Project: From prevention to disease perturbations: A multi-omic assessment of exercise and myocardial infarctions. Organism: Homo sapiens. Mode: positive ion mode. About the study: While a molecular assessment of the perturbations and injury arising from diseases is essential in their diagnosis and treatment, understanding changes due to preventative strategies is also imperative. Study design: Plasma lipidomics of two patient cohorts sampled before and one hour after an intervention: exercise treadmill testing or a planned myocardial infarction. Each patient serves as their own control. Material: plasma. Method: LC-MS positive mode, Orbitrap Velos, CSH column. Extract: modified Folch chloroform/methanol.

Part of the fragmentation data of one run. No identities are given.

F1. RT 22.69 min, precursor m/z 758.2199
503.106=3; 475.003=5; 429.088=15; 415.037=48; 400.985=5; 359.028=30; 355.070=39; 344.976=10; 341.018=70; 326.966=13; 299.062=43; 295.103=3; 285.010=7; 281.051=100; 266.999=7; 239.095=8; 225.043=18; 223.063=3; 221.084=43; 207.032=13; 167.055=4; 149.045=43; 147.066=24

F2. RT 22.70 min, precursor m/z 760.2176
431.087=7; 430.090=8; 429.087=9; 417.035=26; 416.037=27; 415.036=28; 361.026=14; 360.029=15; 359.029=26; 357.067=15; 356.070=17; 355.070=31; 344.976=7; 343.016=31; 342.018=38; 341.018=60; 327.966=5; 326.965=12; 301.059=13; 300.062=17; 299.062=42; 285.009=8; 283.048=29; 282.052=43; 281.051=100; 266.999=7; 239.095=12; 226.043=7; 225.043=25; 223.080=10; 222.085=13; 221.084=51; 207.032=14; 150.044=8; 149.045=60; 147.066=35

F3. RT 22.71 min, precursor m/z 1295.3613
1280.106=3; 1261.461=70; 1260.707=100; 1259.437=18; 1244.949=6; 1244.104=5; 1158.953=4; 1113.191=4; 1038.987=6; 1022.922=4; 727.283=4; 651.102=4; 578.924=5; 576.990=4; 520.096=3; 505.124=8; 504.088=8; 503.166=24; 445.146=9; 431.112=15; 430.151=20; 429.065=33; 417.224=4; 372.997=4; 371.212=5; 359.088=4; 357.044=20; 356.170=25; 355.046=56; 342.092=6; 341.032=12; 325.014=10; 300.031=7; 298.912=7; 282.056=4; 281.177=10

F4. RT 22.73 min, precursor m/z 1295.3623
1260.155=100; 1259.547=3; 1258.916=13; 1257.957=5; 1244.227=5; 1243.117=4; 1207.093=6; 1112.448=9; 1022.461=3; 1021.494=4; 873.629=4; 821.772=2; 799.917=7; 577.306=9; 504.050=27; 503.135=24; 446.049=3; 445.081=15; 430.052=22; 429.066=36; 415.076=4; 356.045=7; 355.104=46; 342.001=2; 341.026=4; 324.835=7; 299.183=3; 281.106=11; 268.040=4

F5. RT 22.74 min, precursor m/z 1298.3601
1289.974=9; 1266.982=7; 1263.117=100; 1262.187=75; 1237.907=7; 1207.871=5; 1185.453=3; 1041.267=6; 1025.336=3; 891.267=3; 875.561=9; 872.693=6; 824.271=7; 821.723=4; 803.190=3; 655.093=3; 507.167=7; 505.185=4; 504.043=10; 503.072=4; 447.186=3; 431.102=19; 430.039=9; 429.188=31; 374.308=4; 358.004=9; 357.123=17; 356.421=33; 354.957=34; 344.914=5; 343.071=4; 341.919=3; 340.178=3; 325.064=3; 283.123=9; 282.179=4

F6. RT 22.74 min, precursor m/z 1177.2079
1160.196=77; 1159.156=8; 1144.170=30; 1143.177=2; 1142.092=100; 1128.148=62; 1070.171=13; 1069.262=4; 1054.259=27; 1052.978=3; 1040.138=52; 1039.055=9; 1025.505=2; 979.969=4; 966.179=17; 965.469=4; 952.100=14; 906.148=3; 878.113=5; 876.957=2

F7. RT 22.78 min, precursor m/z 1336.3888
1319.507=11; 1300.948=5; 1281.415=5; 1268.554=10; 1248.889=100; 1175.069=19; 1173.382=10; 1160.979=42; 1115.040=6; 1100.114=7; 1086.960=7; 1086.087=4; 1071.264=4; 1025.208=7; 1010.846=3; 967.167=6; 953.123=8; 936.968=3; 907.493=5; 896.784=4; 878.925=3; 836.839=8; 823.853=10; 791.019=12; 377.835=4

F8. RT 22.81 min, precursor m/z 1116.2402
1100.215=42; 1098.990=6; 1084.301=47; 1082.212=49; 1079.984=4; 1075.924=14; 1068.259=100; 1012.293=4; 1010.303=14; 1009.488=8; 995.041=4; 994.268=93; 992.589=8; 980.240=54; 979.370=10; 956.098=4; 955.000=16; 954.295=10; 953.415=6; 906.182=15; 905.218=4; 895.134=7; 894.130=4; 892.041=15; 891.131=7; 832.393=6; 818.354=8; 793.761=5; 792.838=19; 631.423=12; 630.611=53; 623.133=6; 614.886=4; 612.707=49; 535.260=4; 262.301=10

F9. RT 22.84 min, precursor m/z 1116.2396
1099.318=54; 1098.097=15; 1083.199=16; 1081.310=20; 1080.572=7; 1076.021=9; 1067.254=100; 1057.943=4; 1056.901=4; 1028.154=16; 1009.231=13; 1008.511=4; 996.798=3; 995.704=3; 993.220=52; 991.872=8; 990.654=3; 979.321=27; 954.110=12; 952.902=2; 905.064=27; 894.282=6; 891.056=13; 837.939=5; 831.157=8; 819.788=4; 817.221=6; 803.061=3; 758.488=3; 757.304=5; 743.107=4; 672.123=2; 669.875=2; 630.575=7; 612.757=5; 532.329=3

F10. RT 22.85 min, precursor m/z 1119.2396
1102.431=36; 1101.194=11; 1086.253=25; 1084.275=55; 1083.568=17; 1077.043=10; 1075.958=16; 1075.003=27; 1070.242=66; 1069.208=19; 1061.981=12; 1029.224=9; 1028.428=6; 1012.205=13; 996.263=100; 995.295=38; 994.232=10; 982.273=36; 980.376=7; 957.139=7; 908.194=10; 907.395=17; 906.179=24; 893.978=15; 892.216=9; 834.308=7; 833.559=9; 820.103=5; 812.597=5; 796.669=8; 793.389=6; 773.274=5; 632.813=14; 613.708=6; 536.017=11; 430.186=8

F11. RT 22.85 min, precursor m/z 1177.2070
1162.105=100; 1146.223=20; 1144.277=41; 1136.462=7; 1130.190=28; 1129.348=42; 1091.013=4; 1072.231=26; 1071.030=9; 1070.344=10; 1063.393=3; 1056.207=34; 1042.118=14; 1006.975=7; 968.095=19; 967.235=3; 952.081=6; 943.766=4; 880.059=11; 834.241=6; 831.293=3; 814.578=6

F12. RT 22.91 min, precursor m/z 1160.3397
1135.996=3; 1126.377=92; 1112.208=100; 1110.885=10; 1095.843=4; 1095.048=6; 1072.012=7; 939.009=6; 875.847=12; 874.261=10; 799.747=6; 756.433=3; 651.906=6; 650.862=7; 578.170=12; 576.194=4; 520.164=5; 519.228=15; 504.077=13; 503.089=33; 502.436=4; 445.209=14; 430.085=73; 429.089=81; 415.082=7; 372.117=13; 371.136=4; 369.251=9; 356.106=55; 355.077=70; 342.161=7; 340.924=6; 298.800=5; 295.197=4; 282.022=5; 280.973=17

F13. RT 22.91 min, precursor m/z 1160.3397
1146.443=2; 1142.931=3; 1125.206=63; 1111.298=100; 1110.572=64; 1109.543=13; 1094.946=2; 1093.814=3; 1071.941=8; 966.944=5; 963.174=3; 950.598=4; 938.191=3; 903.245=3; 872.879=2; 829.350=4; 809.543=2; 651.194=5; 650.489=3; 599.617=2; 576.912=3; 503.093=19; 444.946=18; 429.084=98; 415.176=3; 371.240=12; 369.285=2; 355.095=60; 341.746=3; 340.958=19; 298.740=4; 285.332=2; 281.036=12; 268.955=4; 267.081=4; 251.177=3

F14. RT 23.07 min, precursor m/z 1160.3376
1147.270=11; 1129.817=7; 1125.590=18; 1118.107=22; 1114.735=7; 1111.227=41; 1109.233=11; 1073.117=13; 1072.130=100; 1061.635=11; 1056.224=21; 1055.223=9; 998.060=33; 968.195=32; 954.198=7; 939.101=9; 938.173=43; 894.247=10; 889.304=5; 878.056=9; 836.042=8; 819.747=5; 810.744=15; 774.570=7; 744.025=7; 577.254=8; 561.630=6; 549.693=10; 529.021=26; 503.251=10; 475.842=6; 459.248=8; 401.132=7; 355.083=8

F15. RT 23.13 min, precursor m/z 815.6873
806.545=3; 797.742=25; 796.728=8; 786.247=2; 186.062=7; 185.054=23; 184.030=100

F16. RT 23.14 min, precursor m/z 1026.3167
978.114=29; 977.440=100; 976.497=14; 756.242=2; 755.223=8; 681.203=4; 311.199=3; 237.195=15

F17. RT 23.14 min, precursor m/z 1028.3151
313.096=2; 312.099=3; 311.098=6; 281.051=3; 239.076=20; 238.080=32; 237.079=100; 225.045=2; 223.064=7; 207.069=7; 163.061=5

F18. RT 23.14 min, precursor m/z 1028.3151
979.187=100; 978.320=53; 757.158=5; 756.193=3; 238.053=3; 237.092=10

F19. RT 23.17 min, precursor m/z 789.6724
771.736=25; 186.069=10; 185.065=32; 184.080=100

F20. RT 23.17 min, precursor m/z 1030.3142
313.098=2; 312.098=3; 311.100=3; 281.051=2; 240.076=6; 239.076=35; 238.080=40; 237.079=100; 225.046=3; 224.063=3; 223.064=6; 207.068=6; 163.060=5

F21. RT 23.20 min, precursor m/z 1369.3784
1351.814=6; 1337.086=7; 1335.355=100; 1334.410=33; 1333.258=3; 1319.582=3; 1318.805=3; 1317.394=5; 1232.466=3; 875.236=6; 874.379=3; 651.127=2; 649.240=3; 579.220=3; 578.191=3; 505.121=12; 503.977=16; 503.179=38; 445.148=7; 431.182=11; 430.287=22; 429.154=30; 416.098=4; 371.121=8; 356.979=2; 356.025=10; 355.076=17; 342.199=3; 341.058=10; 326.961=4; 326.087=5; 325.118=5; 281.033=12

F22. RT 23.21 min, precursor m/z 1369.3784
1334.165=100; 1332.994=20; 1331.586=5; 1318.137=6; 1112.588=3; 1111.981=6; 964.293=3; 649.942=2; 520.367=2; 504.083=16; 503.146=11; 446.115=4; 445.219=8; 430.090=21; 429.097=40; 356.068=8; 355.069=38; 342.015=5; 341.142=9; 327.012=4; 324.971=2; 282.175=5; 281.026=8

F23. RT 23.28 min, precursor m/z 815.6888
815.697=6; 797.662=20; 796.692=7; 186.039=6; 185.023=20; 184.044=100

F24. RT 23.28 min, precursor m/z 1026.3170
978.281=100; 977.281=59; 756.254=5; 755.181=5; 682.258=2; 681.134=2; 238.094=2; 237.048=12

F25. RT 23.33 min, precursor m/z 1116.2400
1100.986=46; 1099.962=53; 1092.691=18; 1088.968=21; 1084.224=16; 1082.183=90; 1079.140=58; 1077.397=12; 1076.773=13; 1075.898=82; 1074.764=100; 1071.292=11; 1068.018=54; 1029.040=56; 1028.012=29; 1027.013=12; 1010.097=38; 984.874=11; 980.158=55; 955.119=93; 953.120=28; 940.926=13; 906.365=30; 894.032=18; 893.279=12; 891.073=20; 880.362=12; 865.018=22; 858.861=16; 805.860=11; 791.947=13; 772.007=23; 757.809=15; 694.935=11; 499.361=34; 498.302=28

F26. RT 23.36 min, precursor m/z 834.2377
417.035=22; 416.037=13; 415.037=20; 402.983=13; 401.985=8; 400.984=10; 361.027=8; 360.029=7; 359.029=13; 357.068=69; 356.071=51; 355.070=100; 343.016=18; 342.018=16; 341.018=33; 326.965=8; 301.059=13; 300.062=11; 299.062=29; 287.007=8; 286.010=7; 285.010=20; 283.049=27; 282.052=23; 281.051=69; 268.996=7; 268.000=6; 266.999=19; 239.095=14; 225.043=20; 223.081=16; 222.085=19; 221.085=73; 207.032=14; 149.045=44; 147.066=23

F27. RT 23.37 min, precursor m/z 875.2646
861.067=28; 858.719=6; 857.809=29; 856.801=31; 852.875=14; 849.909=15; 844.951=39; 839.944=4; 837.812=11; 835.965=11; 830.644=4; 825.826=9; 816.696=64; 815.796=45; 814.913=4; 795.892=12; 794.971=5; 789.626=8; 787.227=4; 769.869=5; 750.778=6; 708.555=3; 692.570=47; 690.633=4; 638.532=5; 577.661=6; 564.755=6; 550.545=36; 547.533=4; 542.456=5; 539.624=4; 528.366=12; 504.194=8; 298.860=6; 258.262=4; 184.118=100

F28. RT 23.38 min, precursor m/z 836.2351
776.594=22; 652.600=61; 418.034=10; 417.035=24; 416.035=9; 402.983=16; 361.025=14; 359.064=23; 358.068=37; 357.068=100; 356.070=48; 355.070=55; 343.015=28; 342.018=14; 341.017=16; 301.059=25; 300.061=14; 299.061=15; 287.006=12; 286.011=11; 285.009=14; 284.050=9; 283.048=51; 282.052=32; 281.051=44; 268.996=11; 266.999=15; 239.095=11; 225.042=15; 223.081=31; 222.085=22; 221.084=57; 207.031=9; 151.042=11; 149.045=41; 147.066=26

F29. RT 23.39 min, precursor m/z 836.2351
819.188=9; 818.119=3; 777.676=11; 776.662=37; 581.121=4; 579.117=4; 507.136=10; 506.127=12; 505.131=16; 504.197=7; 503.139=3; 433.118=5; 432.184=7; 431.090=12; 430.078=5; 429.112=3; 359.067=26; 358.068=40; 357.081=100; 356.086=54; 355.114=54; 343.067=4; 341.039=3; 301.073=3; 300.167=3; 299.104=3; 285.114=7; 284.062=5; 283.073=19; 282.037=12; 281.056=16; 269.059=8; 267.973=4; 267.010=8; 223.055=3; 221.101=4

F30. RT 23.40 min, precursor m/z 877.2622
870.333=4; 829.673=4; 788.889=10; 710.352=4; 694.550=5; 661.107=4; 185.076=6; 184.073=100; 183.043=5; 162.882=5; 152.862=3; 152.141=4; 112.969=4; 105.111=4; 93.890=4
